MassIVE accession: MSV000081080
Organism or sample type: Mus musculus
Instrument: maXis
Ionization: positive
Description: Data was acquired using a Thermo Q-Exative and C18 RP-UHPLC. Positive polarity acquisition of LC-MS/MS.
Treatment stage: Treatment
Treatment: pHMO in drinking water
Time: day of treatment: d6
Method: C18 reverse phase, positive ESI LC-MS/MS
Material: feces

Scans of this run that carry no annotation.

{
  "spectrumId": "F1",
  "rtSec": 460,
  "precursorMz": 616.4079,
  "mz": [117.0920, 213.1370, 214.8002, 278.9062, 305.2504, 361.1791, 419.2313, 535.3099, 576.8794, 577.8754, 583.9221, 593.3517, 613.3745, 614.3627],
  "rel": [78, 55, 45, 61, 43, 53, 98, 100, 57, 45, 58, 56, 45, 65]
}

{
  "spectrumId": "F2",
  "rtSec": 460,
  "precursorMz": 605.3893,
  "mz": [79.0633, 117.0926, 317.1654, 349.2505, 403.1711, 462.8022, 491.2911, 569.3728, 569.8736, 570.3730, 576.3739, 602.3617, 603.4091, 605.3878],
  "rel": [3, 7, 4, 3, 3, 3, 3, 9, 7, 4, 9, 3, 7, 100]
}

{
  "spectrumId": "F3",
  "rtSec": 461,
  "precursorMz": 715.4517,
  "mz": [87.0490, 117.0945, 159.1189, 175.1330, 188.0976, 306.2750, 435.2513, 486.7982, 595.3625, 680.4047, 694.9221, 712.4303, 713.4387, 715.4534],
  "rel": [10, 9, 7, 7, 7, 10, 7, 7, 9, 12, 7, 12, 8, 100]
}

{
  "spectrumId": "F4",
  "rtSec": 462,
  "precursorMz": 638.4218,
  "mz": [99.0809, 102.0613, 115.0784, 175.1359, 231.0880, 347.1660, 405.2060, 463.2530, 464.2465, 521.2955, 579.3290, 635.3869, 636.3796, 636.8813],
  "rel": [38, 40, 40, 48, 43, 67, 100, 51, 42, 66, 65, 57, 51, 54]
}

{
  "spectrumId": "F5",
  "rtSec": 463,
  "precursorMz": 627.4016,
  "mz": [99.0817, 117.0925, 250.9942, 303.1425, 361.1855, 362.1832, 535.3014, 593.3481, 598.3959, 598.8968, 599.4022, 624.3775, 625.8870, 627.4007],
  "rel": [1, 2, 1, 2, 1, 1, 1, 2, 4, 2, 1, 2, 2, 100]
}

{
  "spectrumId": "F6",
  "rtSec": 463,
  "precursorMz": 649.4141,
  "mz": [175.1339, 240.9182, 269.1400, 281.1789, 360.8611, 377.2264, 444.8811, 538.3756, 539.2801, 620.4168, 620.9160, 621.4062, 641.1277, 649.4129],
  "rel": [2, 3, 2, 2, 2, 2, 2, 2, 2, 4, 4, 2, 2, 100]
}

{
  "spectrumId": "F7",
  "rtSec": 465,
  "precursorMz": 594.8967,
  "mz": [103.0388, 115.0749, 117.0883, 197.1184, 375.2001, 382.3210, 433.0362, 433.2389, 434.2416, 491.2827, 525.3571, 549.3275, 550.3242, 561.3638],
  "rel": [60, 52, 38, 36, 100, 33, 38, 86, 42, 71, 36, 47, 45, 77]
}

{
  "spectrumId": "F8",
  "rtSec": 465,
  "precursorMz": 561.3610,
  "mz": [113.0593, 181.0867, 239.1320, 240.9184, 322.8715, 496.3371, 525.3514, 525.8525, 526.2308, 526.3563, 526.8679, 528.3033, 558.6796, 561.3604],
  "rel": [7, 6, 7, 6, 7, 10, 51, 35, 6, 9, 9, 6, 10, 100]
}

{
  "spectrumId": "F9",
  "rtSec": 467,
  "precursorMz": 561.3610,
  "mz": [115.0743, 117.0919, 240.9232, 308.9090, 365.8958, 424.1099, 492.3328, 525.3508, 525.8506, 526.3486, 528.3171, 558.3588, 559.0289, 561.3613],
  "rel": [14, 13, 18, 13, 12, 14, 13, 57, 50, 25, 13, 17, 12, 100]
}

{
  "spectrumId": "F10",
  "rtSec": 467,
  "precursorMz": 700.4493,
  "mz": [103.0808, 131.0674, 169.1192, 305.1921, 493.7983, 662.3148, 663.1244, 663.4470, 664.4350, 664.9380, 665.4403, 665.9414, 675.7620, 700.4482],
  "rel": [6, 6, 6, 6, 7, 6, 6, 8, 31, 29, 7, 7, 7, 100]
}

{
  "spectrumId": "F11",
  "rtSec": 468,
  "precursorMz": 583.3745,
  "mz": [87.0456, 300.8904, 368.9861, 371.2005, 389.2542, 420.0582, 505.3014, 517.1677, 554.3705, 554.4913, 554.8687, 555.3726, 581.3766, 583.3733],
  "rel": [2, 2, 2, 3, 3, 2, 2, 2, 4, 2, 6, 3, 2, 100]
}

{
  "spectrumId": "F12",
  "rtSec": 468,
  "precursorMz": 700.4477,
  "mz": [245.0646, 296.0718, 325.2011, 438.2892, 449.8006, 583.3806, 645.7521, 659.9205, 663.8974, 664.4357, 664.9371, 665.4456, 665.9196, 700.4487],
  "rel": [5, 5, 5, 6, 5, 5, 5, 5, 5, 24, 11, 5, 5, 100]
}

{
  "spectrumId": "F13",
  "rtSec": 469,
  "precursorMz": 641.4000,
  "mz": [117.0930, 131.0721, 143.0988, 281.1690, 364.1903, 576.3856, 605.3863, 605.8900, 606.4039, 606.8868, 614.8900, 638.3804, 638.8799, 641.4001],
  "rel": [12, 9, 8, 7, 7, 8, 45, 32, 9, 7, 7, 12, 8, 100]
}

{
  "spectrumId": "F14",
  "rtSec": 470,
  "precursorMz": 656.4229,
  "mz": [95.0892, 117.0596, 117.0918, 131.0722, 189.0507, 189.1136, 403.2478, 480.2988, 620.4119, 620.9141, 621.4142, 621.9098, 653.8950, 656.4194],
  "rel": [6, 7, 12, 7, 6, 6, 6, 7, 29, 15, 15, 8, 6, 100]
}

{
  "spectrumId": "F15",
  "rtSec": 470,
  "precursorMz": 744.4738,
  "mz": [117.0946, 175.1353, 183.1255, 207.1320, 212.0765, 215.1389, 233.1810, 245.1174, 265.0918, 356.1956, 550.7200, 708.9561, 741.4613, 744.4722],
  "rel": [9, 10, 4, 5, 4, 5, 4, 4, 5, 6, 4, 5, 4, 100]
}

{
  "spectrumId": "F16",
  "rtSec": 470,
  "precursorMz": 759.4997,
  "mz": [108.0886, 129.1025, 177.1137, 215.1399, 231.0792, 284.1632, 298.1437, 413.2290, 444.8686, 456.1470, 482.2700, 526.2307, 756.2622, 759.4980],
  "rel": [4, 7, 4, 3, 4, 6, 3, 4, 3, 3, 3, 4, 3, 100]
}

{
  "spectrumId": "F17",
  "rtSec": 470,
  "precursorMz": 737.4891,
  "mz": [87.0418, 115.0774, 116.0701, 120.0807, 157.1226, 166.1259, 175.1333, 233.1724, 459.3568, 519.2946, 576.8591, 733.9563, 735.9673, 737.4839],
  "rel": [6, 3, 4, 4, 4, 3, 5, 3, 4, 3, 3, 4, 5, 100]
}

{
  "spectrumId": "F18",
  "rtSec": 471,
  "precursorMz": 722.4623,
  "mz": [117.0913, 157.1250, 175.1361, 199.8389, 233.1721, 235.1189, 255.0642, 327.2552, 493.2537, 607.0824, 693.4578, 693.9600, 695.1273, 722.4618],
  "rel": [7, 3, 5, 3, 3, 3, 3, 3, 3, 3, 8, 7, 2, 100]
}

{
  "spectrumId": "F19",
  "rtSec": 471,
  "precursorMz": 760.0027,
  "mz": [86.0948, 129.1025, 141.0233, 177.7848, 276.1021, 302.1334, 393.1958, 397.2110, 488.8018, 689.4297, 756.4453, 758.4442, 758.4769, 760.0007],
  "rel": [5, 5, 4, 5, 5, 4, 5, 5, 5, 4, 5, 6, 9, 100]
}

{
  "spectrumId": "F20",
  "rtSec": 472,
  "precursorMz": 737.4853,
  "mz": [87.0511, 117.0932, 133.0851, 137.1037, 273.6993, 461.2994, 582.3636, 583.1170, 590.2096, 648.0229, 733.9481, 734.4572, 735.4878, 737.4855],
  "rel": [6, 5, 4, 4, 3, 4, 3, 4, 3, 4, 5, 6, 4, 100]
}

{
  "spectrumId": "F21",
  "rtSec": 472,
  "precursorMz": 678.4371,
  "mz": [117.0909, 175.1342, 180.0770, 331.2043, 351.2570, 352.2525, 506.3302, 641.4306, 642.4252, 642.9215, 649.4384, 649.9329, 650.4284, 678.4348],
  "rel": [5, 3, 3, 3, 5, 3, 3, 3, 5, 6, 4, 2, 3, 100]
}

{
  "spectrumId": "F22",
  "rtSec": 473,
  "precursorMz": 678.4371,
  "mz": [108.0855, 115.0750, 117.0916, 118.0966, 133.0865, 175.1308, 233.1810, 289.1235, 351.2505, 405.2254, 642.4305, 649.4324, 649.9317, 678.4344],
  "rel": [5, 3, 4, 3, 2, 2, 2, 2, 6, 3, 3, 3, 4, 100]
}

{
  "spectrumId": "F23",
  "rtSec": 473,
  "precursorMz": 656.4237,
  "mz": [87.0478, 117.0916, 157.1281, 328.1945, 361.1805, 524.4725, 611.4694, 620.4095, 621.4194, 627.4153, 627.9257, 628.4162, 651.4029, 656.4220],
  "rel": [2, 3, 2, 2, 2, 2, 2, 2, 2, 6, 2, 2, 1, 100]
}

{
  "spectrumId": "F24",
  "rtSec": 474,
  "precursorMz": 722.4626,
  "mz": [115.0957, 117.0904, 157.1221, 191.0974, 240.9371, 327.2270, 373.2376, 442.9885, 680.9299, 681.4020, 686.4260, 693.4651, 694.4539, 722.4624],
  "rel": [3, 9, 3, 3, 4, 7, 9, 4, 4, 4, 7, 7, 4, 100]
}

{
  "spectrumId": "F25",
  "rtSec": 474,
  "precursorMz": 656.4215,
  "mz": [79.0653, 99.0810, 109.0331, 175.1324, 303.1425, 361.1854, 620.4048, 621.4030, 627.4189, 627.9182, 628.4171, 651.4208, 654.4166, 656.4232],
  "rel": [2, 2, 1, 2, 1, 2, 2, 1, 2, 3, 2, 1, 1, 100]
}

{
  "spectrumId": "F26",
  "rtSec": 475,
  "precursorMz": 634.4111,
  "mz": [108.0859, 109.0884, 117.0924, 175.1399, 226.9567, 301.1451, 305.2338, 491.2829, 549.3241, 598.4056, 598.8917, 605.4032, 605.9122, 634.4073],
  "rel": [3, 2, 4, 3, 2, 3, 2, 2, 2, 5, 3, 6, 4, 100]
}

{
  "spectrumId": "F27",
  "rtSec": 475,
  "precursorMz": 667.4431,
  "mz": [115.0764, 117.0939, 147.0653, 175.1335, 191.0892, 313.1977, 347.1684, 405.2099, 406.2118, 579.3376, 637.3744, 641.4101, 664.4102, 665.7429],
  "rel": [29, 36, 33, 29, 38, 38, 100, 56, 29, 88, 36, 30, 31, 31]
}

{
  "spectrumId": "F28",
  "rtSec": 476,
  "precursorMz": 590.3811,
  "mz": [247.0569, 289.2224, 318.8685, 422.9883, 508.2321, 525.3504, 525.8517, 554.2754, 554.3710, 554.8672, 555.3687, 555.8709, 588.5626, 590.3796],
  "rel": [5, 6, 5, 5, 5, 6, 6, 5, 78, 42, 9, 10, 5, 100]
}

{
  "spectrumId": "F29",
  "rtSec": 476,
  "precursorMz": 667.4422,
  "mz": [103.0404, 117.0907, 191.0924, 291.2172, 405.2095, 406.2141, 463.2458, 521.2866, 521.3392, 637.3749, 663.9017, 664.4077, 664.9059, 665.4043],
  "rel": [74, 68, 49, 48, 52, 47, 73, 84, 47, 92, 83, 53, 100, 51]
}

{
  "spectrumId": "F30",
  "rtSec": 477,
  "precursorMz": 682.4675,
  "mz": [131.0721, 132.0714, 133.0856, 331.2032, 351.2531, 353.2626, 377.2087, 649.9260, 650.4237, 659.9073, 678.9347, 679.4382, 679.9457, 680.4463],
  "rel": [38, 13, 13, 14, 22, 23, 21, 18, 23, 13, 100, 90, 33, 26]
}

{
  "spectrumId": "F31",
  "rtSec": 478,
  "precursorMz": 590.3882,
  "mz": [61.9364, 121.1239, 267.0008, 292.2149, 303.2010, 322.6779, 383.2111, 442.2767, 525.3572, 554.3769, 554.8759, 555.3785, 555.8917, 590.3867],
  "rel": [7, 8, 8, 7, 8, 7, 7, 8, 7, 85, 74, 32, 24, 100]
}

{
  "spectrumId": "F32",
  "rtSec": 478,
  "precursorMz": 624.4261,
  "mz": [103.0406, 115.0795, 175.1339, 299.1456, 375.2031, 389.2651, 433.2482, 435.2520, 491.2847, 540.0107, 549.3299, 558.0191, 590.3834, 622.0355],
  "rel": [10, 10, 13, 15, 27, 9, 23, 11, 17, 16, 10, 11, 20, 100]
}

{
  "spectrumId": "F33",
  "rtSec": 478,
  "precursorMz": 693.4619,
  "mz": [131.0690, 144.0791, 159.9920, 175.1375, 286.9679, 339.2294, 357.2388, 447.3036, 656.4273, 656.9357, 657.4330, 690.4003, 690.4720, 693.4601],
  "rel": [21, 12, 11, 23, 14, 12, 14, 16, 53, 51, 15, 12, 19, 100]
}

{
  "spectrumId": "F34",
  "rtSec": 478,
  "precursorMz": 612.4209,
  "mz": [79.0695, 87.0470, 99.0838, 103.0407, 115.0786, 117.0919, 131.0707, 249.0444, 343.2764, 574.8939, 576.3795, 576.8849, 583.3886, 610.9187],
  "rel": [53, 95, 48, 59, 55, 83, 47, 49, 46, 65, 76, 56, 100, 50]
}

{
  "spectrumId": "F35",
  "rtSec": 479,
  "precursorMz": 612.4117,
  "mz": [117.0902, 148.9895, 155.1102, 175.1372, 305.2545, 313.2170, 496.8554, 551.3552, 552.0444, 576.4050, 583.4033, 583.9084, 593.3922, 612.4077],
  "rel": [8, 4, 4, 3, 4, 4, 3, 4, 5, 4, 9, 5, 4, 100]
}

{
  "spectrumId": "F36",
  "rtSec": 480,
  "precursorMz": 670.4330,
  "mz": [117.0961, 131.0739, 175.1391, 233.1791, 327.2464, 385.2214, 412.8728, 634.4189, 634.9158, 635.4250, 635.9232, 667.4134, 667.9467, 670.4308],
  "rel": [13, 15, 7, 8, 7, 7, 6, 34, 19, 20, 10, 12, 7, 100]
}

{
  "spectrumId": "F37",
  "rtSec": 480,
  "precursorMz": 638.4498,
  "mz": [102.0691, 137.0246, 249.1175, 445.3002, 447.2951, 491.2701, 576.8956, 577.0545, 599.4171, 605.3984, 634.9216, 635.4219, 635.9228, 636.4298],
  "rel": [16, 13, 13, 18, 15, 17, 15, 29, 13, 22, 63, 100, 68, 22]
}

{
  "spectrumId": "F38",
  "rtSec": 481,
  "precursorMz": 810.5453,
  "mz": [48.0286, 108.0905, 144.0852, 175.1390, 233.1741, 273.7006, 453.8398, 562.7896, 781.0207, 785.4844, 807.0203, 807.5262, 808.1876, 810.5457],
  "rel": [5, 6, 6, 15, 5, 6, 6, 5, 5, 5, 8, 6, 5, 100]
}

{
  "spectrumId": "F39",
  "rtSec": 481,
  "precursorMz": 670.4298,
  "mz": [117.0918, 131.0743, 154.1066, 351.1622, 377.3259, 422.8449, 520.8362, 634.4241, 634.9163, 635.4208, 638.4089, 641.9147, 655.3926, 670.4301],
  "rel": [13, 11, 9, 8, 8, 8, 8, 37, 45, 16, 8, 9, 9, 100]
}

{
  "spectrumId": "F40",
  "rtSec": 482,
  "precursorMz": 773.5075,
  "mz": [87.0619, 99.0807, 108.0873, 117.0930, 131.0767, 144.0780, 175.1398, 327.2286, 420.8239, 421.2073, 744.5087, 769.4653, 771.5308, 773.5093],
  "rel": [4, 7, 4, 5, 4, 4, 6, 4, 5, 5, 6, 4, 5, 100]
}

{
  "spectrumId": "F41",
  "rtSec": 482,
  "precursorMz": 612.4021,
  "mz": [100.0224, 175.0986, 175.1372, 223.1163, 273.1624, 331.1823, 331.2106, 389.2226, 574.3929, 583.3991, 583.9041, 584.3997, 584.9124, 612.4025],
  "rel": [2, 2, 2, 2, 2, 2, 2, 2, 2, 6, 7, 3, 2, 100]
}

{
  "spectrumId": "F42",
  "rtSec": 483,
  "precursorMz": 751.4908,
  "mz": [108.0837, 133.0855, 175.1350, 201.1276, 229.1271, 231.0810, 248.1114, 284.1629, 286.1424, 298.1113, 435.2308, 722.4868, 722.9763, 751.4897],
  "rel": [4, 3, 6, 4, 4, 3, 3, 3, 3, 3, 3, 6, 4, 100]
}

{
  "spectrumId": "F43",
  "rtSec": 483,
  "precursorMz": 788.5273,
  "mz": [87.0450, 142.9532, 172.1153, 177.1195, 186.1316, 244.1629, 338.2319, 393.2172, 407.3150, 505.3440, 633.7629, 683.4258, 766.1326, 788.5280],
  "rel": [3, 3, 3, 3, 3, 3, 3, 4, 3, 3, 3, 4, 3, 100]
}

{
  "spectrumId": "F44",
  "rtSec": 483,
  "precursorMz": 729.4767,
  "mz": [108.0899, 117.0930, 124.0783, 157.1274, 174.9383, 186.1234, 273.1897, 333.1597, 389.2519, 421.2378, 434.2421, 700.4730, 700.9819, 729.4763],
  "rel": [2, 3, 2, 3, 2, 2, 2, 3, 2, 2, 2, 2, 2, 100]
}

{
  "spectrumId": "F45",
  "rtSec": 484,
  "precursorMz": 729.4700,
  "mz": [87.0476, 99.0814, 108.0890, 117.0931, 118.0968, 175.1324, 235.1239, 333.1558, 618.4114, 675.7584, 679.4558, 700.4709, 700.9586, 729.4695],
  "rel": [3, 3, 2, 2, 2, 3, 2, 4, 2, 2, 2, 4, 3, 100]
}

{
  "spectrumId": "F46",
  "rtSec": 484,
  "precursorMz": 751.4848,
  "mz": [157.1258, 158.9675, 175.1351, 203.0883, 244.0954, 248.1039, 286.1518, 437.1951, 457.1401, 722.4739, 723.0071, 723.4698, 749.3996, 751.4833],
  "rel": [3, 2, 4, 2, 2, 3, 3, 2, 3, 5, 3, 2, 2, 100]
}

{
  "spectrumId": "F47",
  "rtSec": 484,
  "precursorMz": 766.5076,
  "mz": [99.0812, 108.0868, 117.0938, 177.1125, 389.2463, 407.2307, 639.3907, 729.4742, 738.0438, 762.4833, 762.9739, 763.4777, 763.9814, 766.5061],
  "rel": [3, 6, 3, 4, 3, 3, 4, 5, 2, 4, 4, 3, 2, 100]
}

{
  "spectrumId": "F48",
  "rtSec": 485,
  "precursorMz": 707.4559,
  "mz": [117.0920, 157.1229, 175.1370, 186.1257, 233.1697, 289.1230, 347.1677, 373.2295, 637.3680, 671.9552, 678.4508, 678.9583, 679.4662, 707.4554],
  "rel": [3, 2, 3, 2, 2, 2, 2, 2, 2, 3, 5, 3, 2, 100]
}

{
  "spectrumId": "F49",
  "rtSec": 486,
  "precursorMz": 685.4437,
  "mz": [81.0700, 87.0423, 115.0743, 147.0665, 175.1342, 362.1977, 447.2891, 535.3114, 612.3590, 656.4424, 656.9446, 657.4519, 678.4520, 685.4432],
  "rel": [2, 2, 3, 2, 4, 2, 2, 2, 1, 2, 3, 2, 2, 100]
}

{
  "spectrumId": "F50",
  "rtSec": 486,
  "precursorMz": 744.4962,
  "mz": [108.0914, 117.0893, 118.0943, 133.0844, 215.1711, 233.1737, 435.2503, 447.2921, 707.4561, 707.9590, 725.4426, 740.1932, 741.4607, 744.4936],
  "rel": [3, 3, 3, 3, 3, 3, 4, 4, 5, 3, 3, 3, 4, 100]
}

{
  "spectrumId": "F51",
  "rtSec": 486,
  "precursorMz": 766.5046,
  "mz": [99.9079, 108.0886, 117.0939, 131.0775, 251.1676, 253.1785, 303.6692, 582.3681, 696.9219, 729.9825, 763.1604, 764.4955, 764.9608, 766.5049],
  "rel": [5, 4, 5, 6, 4, 4, 4, 5, 4, 6, 4, 6, 5, 100]
}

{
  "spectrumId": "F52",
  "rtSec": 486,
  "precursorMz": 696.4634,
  "mz": [103.0410, 163.1012, 175.1350, 233.1770, 249.1347, 331.2090, 347.1661, 405.2104, 463.2484, 464.2446, 579.3259, 637.3791, 693.4281, 694.4390],
  "rel": [50, 28, 36, 27, 30, 26, 35, 100, 34, 37, 35, 65, 56, 29]
}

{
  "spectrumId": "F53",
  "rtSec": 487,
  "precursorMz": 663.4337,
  "mz": [99.0787, 117.0903, 157.1224, 175.1277, 186.1321, 317.1548, 331.2047, 375.2038, 415.2647, 619.4039, 634.4325, 634.9291, 635.4226, 663.4305],
  "rel": [2, 3, 2, 2, 2, 2, 4, 2, 2, 2, 4, 2, 2, 100]
}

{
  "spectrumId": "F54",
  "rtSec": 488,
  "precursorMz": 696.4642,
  "mz": [103.0394, 117.0920, 175.1333, 186.1248, 249.1270, 463.2515, 521.2963, 522.2994, 579.3332, 637.3820, 663.4435, 663.9343, 693.4297, 693.9274],
  "rel": [63, 93, 73, 66, 60, 66, 100, 59, 68, 81, 62, 65, 82, 62]
}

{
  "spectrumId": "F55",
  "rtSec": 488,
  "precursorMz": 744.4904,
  "mz": [115.0751, 117.0914, 173.1032, 570.2468, 707.4567, 707.9584, 708.4509, 708.9547, 720.8030, 726.4448, 740.4534, 741.4861, 742.4807, 744.4908],
  "rel": [4, 6, 4, 4, 6, 11, 5, 6, 4, 4, 5, 7, 5, 100]
}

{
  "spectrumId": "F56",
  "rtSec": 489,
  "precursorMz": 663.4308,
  "mz": [99.0806, 108.0872, 117.0917, 161.0792, 278.1899, 317.1595, 375.2019, 389.2536, 433.2378, 607.3633, 634.4285, 634.9230, 635.4278, 663.4289],
  "rel": [1, 3, 2, 2, 2, 1, 2, 1, 3, 2, 4, 3, 1, 100]
}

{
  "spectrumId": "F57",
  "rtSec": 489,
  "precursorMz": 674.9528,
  "mz": [103.0397, 117.0916, 175.1343, 233.1758, 303.1426, 362.1864, 401.2167, 417.2068, 419.2262, 477.2694, 535.3104, 593.3498, 651.3937, 671.4131],
  "rel": [66, 45, 33, 39, 39, 34, 40, 33, 100, 60, 79, 46, 63, 56]
}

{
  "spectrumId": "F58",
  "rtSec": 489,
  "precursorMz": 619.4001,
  "mz": [117.0927, 269.1433, 313.2037, 351.9626, 477.9916, 533.8372, 540.0046, 558.0231, 583.3892, 583.8932, 584.3961, 584.8936, 617.3499, 619.4019],
  "rel": [12, 8, 8, 13, 11, 12, 16, 9, 77, 38, 12, 13, 8, 100]
}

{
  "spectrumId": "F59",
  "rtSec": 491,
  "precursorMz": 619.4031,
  "mz": [175.1328, 222.9142, 362.8669, 413.9797, 456.0360, 540.0101, 541.0106, 558.0258, 583.3917, 583.8929, 584.3958, 597.0424, 597.3922, 619.4047],
  "rel": [9, 8, 8, 8, 8, 18, 9, 9, 44, 32, 17, 11, 10, 100]
}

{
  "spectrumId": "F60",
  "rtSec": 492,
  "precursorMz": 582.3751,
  "mz": [80.9518, 131.0703, 175.1305, 213.0153, 389.2578, 447.2956, 455.2680, 468.8049, 513.3043, 542.3374, 563.2977, 563.3859, 580.3552, 582.3761],
  "rel": [15, 14, 19, 20, 24, 19, 14, 15, 14, 20, 19, 15, 15, 100]
}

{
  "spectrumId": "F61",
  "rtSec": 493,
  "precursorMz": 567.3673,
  "mz": [115.0762, 117.0915, 158.9687, 226.9452, 281.1853, 327.2274, 373.2487, 401.8313, 447.2969, 451.2220, 468.9039, 495.2209, 495.2755, 567.3639],
  "rel": [21, 25, 18, 19, 18, 24, 21, 16, 19, 15, 15, 16, 24, 100]
}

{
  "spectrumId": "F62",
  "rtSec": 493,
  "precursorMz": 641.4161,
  "mz": [82.0754, 175.1336, 186.1252, 331.1788, 389.2083, 447.2524, 447.2901, 574.3796, 581.7097, 603.4152, 612.4142, 612.9154, 621.3871, 641.4164],
  "rel": [2, 2, 2, 2, 3, 2, 2, 3, 2, 2, 7, 5, 2, 100]
}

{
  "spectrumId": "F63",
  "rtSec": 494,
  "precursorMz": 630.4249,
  "mz": [117.0547, 117.0909, 226.9544, 233.1728, 255.1555, 389.2154, 389.2511, 447.2587, 505.3013, 563.3404, 564.3394, 582.4013, 597.3347, 621.3824],
  "rel": [39, 66, 28, 43, 32, 31, 33, 100, 48, 91, 25, 32, 28, 44]
}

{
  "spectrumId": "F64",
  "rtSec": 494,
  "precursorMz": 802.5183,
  "mz": [89.0789, 158.1277, 158.9637, 173.0810, 175.1359, 179.1124, 331.2082, 389.2506, 505.3262, 693.5197, 769.4787, 770.4861, 799.5052, 802.5145],
  "rel": [4, 4, 6, 4, 5, 4, 4, 4, 4, 4, 6, 4, 4, 100]
}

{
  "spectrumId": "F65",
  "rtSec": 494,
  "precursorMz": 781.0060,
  "mz": [87.0429, 108.0890, 117.0914, 157.1199, 175.1334, 313.2003, 314.1967, 374.2362, 389.2552, 407.2270, 545.3792, 667.3817, 751.9983, 781.0034],
  "rel": [4, 4, 8, 6, 4, 4, 4, 4, 3, 3, 4, 6, 4, 100]
}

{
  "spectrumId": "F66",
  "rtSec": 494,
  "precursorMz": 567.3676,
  "mz": [97.0650, 158.9605, 301.1353, 323.2966, 389.2589, 402.2264, 411.2270, 429.2797, 447.2505, 451.2352, 563.3834, 564.6703, 565.3495, 567.3593],
  "rel": [12, 19, 13, 12, 12, 12, 12, 13, 12, 12, 25, 12, 14, 100]
}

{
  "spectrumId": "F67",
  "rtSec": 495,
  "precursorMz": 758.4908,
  "mz": [108.0885, 117.0531, 117.0906, 133.0946, 175.1345, 186.1253, 207.1234, 229.1188, 291.2118, 313.1918, 391.1907, 563.3699, 729.9895, 758.4898],
  "rel": [3, 2, 4, 2, 3, 2, 2, 2, 2, 2, 2, 2, 3, 100]
}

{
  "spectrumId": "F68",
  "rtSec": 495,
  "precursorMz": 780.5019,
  "mz": [87.0454, 115.0789, 117.0910, 157.1149, 163.0907, 177.1104, 233.1746, 377.1738, 435.2283, 460.8036, 493.2577, 751.4959, 752.4988, 780.5021],
  "rel": [3, 2, 4, 2, 2, 3, 2, 2, 3, 2, 2, 3, 2, 100]
}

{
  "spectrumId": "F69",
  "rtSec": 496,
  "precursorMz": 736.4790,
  "mz": [103.0411, 108.0846, 115.0748, 117.0910, 147.0712, 157.1225, 175.1334, 207.1252, 233.1733, 347.1645, 700.4565, 707.4739, 707.9686, 736.4762],
  "rel": [4, 3, 2, 6, 2, 4, 3, 3, 3, 3, 2, 5, 2, 100]
}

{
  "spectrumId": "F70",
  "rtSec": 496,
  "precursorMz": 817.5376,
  "mz": [87.0436, 117.0940, 218.9439, 255.1655, 331.2168, 389.2517, 396.2602, 641.4246, 713.4711, 780.5075, 781.0169, 813.5007, 814.0159, 817.5368],
  "rel": [5, 5, 5, 5, 5, 7, 6, 5, 5, 8, 6, 5, 14, 100]
}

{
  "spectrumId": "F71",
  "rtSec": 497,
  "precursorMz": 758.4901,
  "mz": [115.0783, 117.0908, 157.1243, 175.1334, 197.1108, 233.1729, 275.1088, 285.7442, 331.2054, 429.2838, 729.4877, 729.9916, 739.4425, 758.4901],
  "rel": [2, 4, 2, 3, 2, 2, 2, 1, 2, 1, 2, 1, 2, 100]
}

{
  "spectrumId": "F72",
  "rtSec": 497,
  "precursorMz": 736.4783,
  "mz": [108.0851, 117.0897, 161.1165, 175.1354, 215.1680, 313.1951, 389.2528, 405.2127, 447.2893, 707.4739, 708.4774, 733.4941, 734.1152, 736.4759],
  "rel": [2, 5, 2, 2, 1, 2, 3, 2, 2, 3, 3, 2, 1, 100]
}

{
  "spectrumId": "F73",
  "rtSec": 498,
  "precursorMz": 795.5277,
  "mz": [108.0865, 115.0785, 176.1364, 189.1163, 221.1727, 367.2773, 718.6793, 725.4569, 756.6877, 758.4877, 758.9887, 792.5139, 793.8817, 795.5251],
  "rel": [3, 6, 5, 5, 4, 3, 3, 8, 3, 4, 8, 4, 4, 100]
}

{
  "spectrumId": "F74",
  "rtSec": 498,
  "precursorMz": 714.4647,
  "mz": [108.0872, 115.0772, 117.0922, 157.1236, 175.1327, 234.1836, 309.2219, 361.1758, 389.2509, 477.2695, 685.4567, 685.9679, 686.4622, 714.4639],
  "rel": [1, 1, 3, 3, 2, 1, 1, 1, 1, 1, 3, 2, 1, 100]
}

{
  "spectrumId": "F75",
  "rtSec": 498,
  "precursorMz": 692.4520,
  "mz": [87.0466, 99.0809, 103.0400, 108.0894, 117.0924, 157.1232, 175.1339, 375.1995, 574.3927, 641.4344, 663.4532, 663.9452, 689.0815, 692.4495],
  "rel": [2, 4, 2, 2, 4, 2, 3, 2, 2, 2, 4, 3, 2, 100]
}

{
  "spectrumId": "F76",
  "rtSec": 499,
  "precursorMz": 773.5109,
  "mz": [87.0480, 108.0823, 117.0896, 144.0814, 175.1332, 186.1257, 389.2591, 479.2751, 653.4089, 711.4581, 736.4775, 736.9825, 770.4863, 773.5120],
  "rel": [3, 3, 3, 3, 3, 6, 3, 3, 3, 3, 7, 7, 4, 100]
}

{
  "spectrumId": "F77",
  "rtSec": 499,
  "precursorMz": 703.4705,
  "mz": [103.0395, 115.0742, 117.0908, 233.1770, 263.1475, 361.1834, 389.2517, 419.2227, 420.2213, 535.3057, 593.3530, 594.3566, 651.3896, 701.9419],
  "rel": [60, 38, 44, 39, 41, 61, 47, 100, 38, 63, 68, 39, 78, 40]
}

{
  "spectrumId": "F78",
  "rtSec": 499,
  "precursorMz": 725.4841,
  "mz": [115.0727, 117.0908, 175.1338, 347.1674, 405.2113, 447.2898, 463.2528, 464.2617, 521.2917, 637.3758, 695.4078, 722.4566, 722.9557, 723.4699],
  "rel": [76, 87, 61, 52, 56, 82, 54, 50, 67, 94, 100, 61, 90, 77]
}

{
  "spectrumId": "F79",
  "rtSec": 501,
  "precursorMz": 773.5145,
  "mz": [90.9767, 133.0871, 194.1141, 209.1087, 480.2873, 498.8353, 595.3781, 731.7767, 736.9790, 737.4749, 769.6015, 770.4976, 771.5330, 773.5141],
  "rel": [5, 5, 5, 4, 4, 5, 5, 4, 7, 6, 5, 6, 5, 100]
}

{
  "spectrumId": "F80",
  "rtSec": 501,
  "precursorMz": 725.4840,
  "mz": [117.0918, 175.1354, 191.0921, 347.1686, 463.2480, 521.3004, 637.3790, 692.4520, 692.9540, 693.4647, 695.4177, 721.9504, 723.4578, 723.7882],
  "rel": [77, 100, 28, 31, 36, 40, 58, 43, 30, 29, 42, 50, 44, 35]
}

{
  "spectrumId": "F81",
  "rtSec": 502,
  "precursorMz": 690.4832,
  "mz": [103.0400, 117.0935, 233.1790, 313.2033, 317.1609, 331.2119, 357.1936, 433.2465, 491.2849, 607.3672, 663.4584, 663.9597, 664.4531, 665.4196],
  "rel": [23, 32, 31, 22, 28, 41, 25, 23, 21, 24, 100, 38, 35, 23]
}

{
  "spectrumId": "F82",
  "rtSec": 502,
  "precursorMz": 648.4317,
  "mz": [87.0467, 117.0913, 131.0733, 164.9201, 302.2159, 321.2482, 327.2285, 373.2322, 583.4175, 612.4229, 612.9203, 613.4310, 620.9423, 648.4290],
  "rel": [10, 17, 11, 11, 10, 13, 14, 16, 10, 54, 39, 20, 11, 100]
}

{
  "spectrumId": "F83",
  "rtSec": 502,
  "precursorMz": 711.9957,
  "mz": [115.0794, 301.2180, 331.2156, 361.1804, 373.2423, 477.2751, 535.3166, 593.3525, 651.3992, 678.4627, 707.9836, 708.4833, 708.9936, 709.4693],
  "rel": [42, 30, 21, 30, 28, 24, 23, 21, 21, 22, 25, 100, 38, 29]
}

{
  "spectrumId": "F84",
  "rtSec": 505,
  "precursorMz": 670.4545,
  "mz": [89.0650, 117.0594, 117.0975, 146.1025, 175.1381, 301.1693, 361.2195, 371.2445, 563.3549, 641.4476, 641.9495, 642.4539, 667.4189, 670.4540],
  "rel": [2, 2, 2, 2, 2, 2, 2, 2, 2, 3, 4, 2, 4, 100]
}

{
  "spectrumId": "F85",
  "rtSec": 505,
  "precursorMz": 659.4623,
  "mz": [117.0594, 117.0970, 197.1205, 331.1841, 351.2617, 373.2438, 389.2268, 429.2901, 447.2745, 505.3095, 506.3170, 539.3221, 563.3574, 621.3983],
  "rel": [53, 37, 41, 44, 42, 42, 65, 39, 74, 59, 37, 43, 77, 100]
}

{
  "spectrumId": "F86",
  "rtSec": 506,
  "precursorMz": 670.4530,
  "mz": [117.0949, 313.2139, 331.2176, 389.2215, 429.2528, 447.2653, 477.3173, 563.3568, 632.4470, 641.4542, 641.9496, 642.4503, 642.9420, 670.4533],
  "rel": [2, 2, 2, 4, 2, 3, 2, 3, 2, 7, 6, 2, 2, 100]
}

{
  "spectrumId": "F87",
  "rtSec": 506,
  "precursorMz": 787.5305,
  "mz": [99.0813, 108.0900, 157.1274, 158.0831, 175.1364, 186.1309, 195.1749, 313.2086, 345.2179, 391.2039, 449.2415, 565.3211, 758.5187, 787.5276],
  "rel": [2, 3, 2, 2, 2, 2, 2, 2, 2, 2, 2, 2, 2, 100]
}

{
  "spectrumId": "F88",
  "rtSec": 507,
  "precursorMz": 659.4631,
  "mz": [117.0583, 117.0940, 157.1288, 175.1004, 175.1375, 313.2033, 331.1797, 360.2187, 389.2228, 445.2812, 447.2645, 505.3088, 563.3586, 621.3949],
  "rel": [53, 40, 35, 59, 41, 36, 54, 37, 68, 35, 100, 73, 71, 52]
}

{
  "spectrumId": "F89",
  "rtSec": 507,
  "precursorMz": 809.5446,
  "mz": [115.0778, 117.0937, 151.0674, 175.1381, 233.1850, 319.1452, 447.3002, 493.2751, 551.3257, 726.4342, 780.5435, 781.5554, 806.5414, 809.5441],
  "rel": [3, 3, 2, 3, 3, 5, 2, 2, 2, 2, 4, 3, 2, 100]
}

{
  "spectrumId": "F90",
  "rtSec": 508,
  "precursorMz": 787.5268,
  "mz": [108.0899, 117.0944, 157.1319, 158.1334, 175.1375, 186.1285, 233.1821, 313.2082, 447.3008, 623.3706, 681.4266, 758.5208, 759.0273, 787.5264],
  "rel": [3, 4, 2, 2, 2, 2, 2, 3, 3, 2, 2, 4, 2, 100]
}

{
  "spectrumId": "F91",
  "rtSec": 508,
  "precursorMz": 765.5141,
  "mz": [108.0889, 117.0920, 157.1311, 175.1342, 271.1171, 447.3112, 637.3923, 736.5103, 737.0131, 738.0109, 753.4854, 762.9911, 763.5352, 765.5133],
  "rel": [2, 2, 1, 2, 1, 2, 2, 2, 2, 2, 2, 2, 2, 100]
}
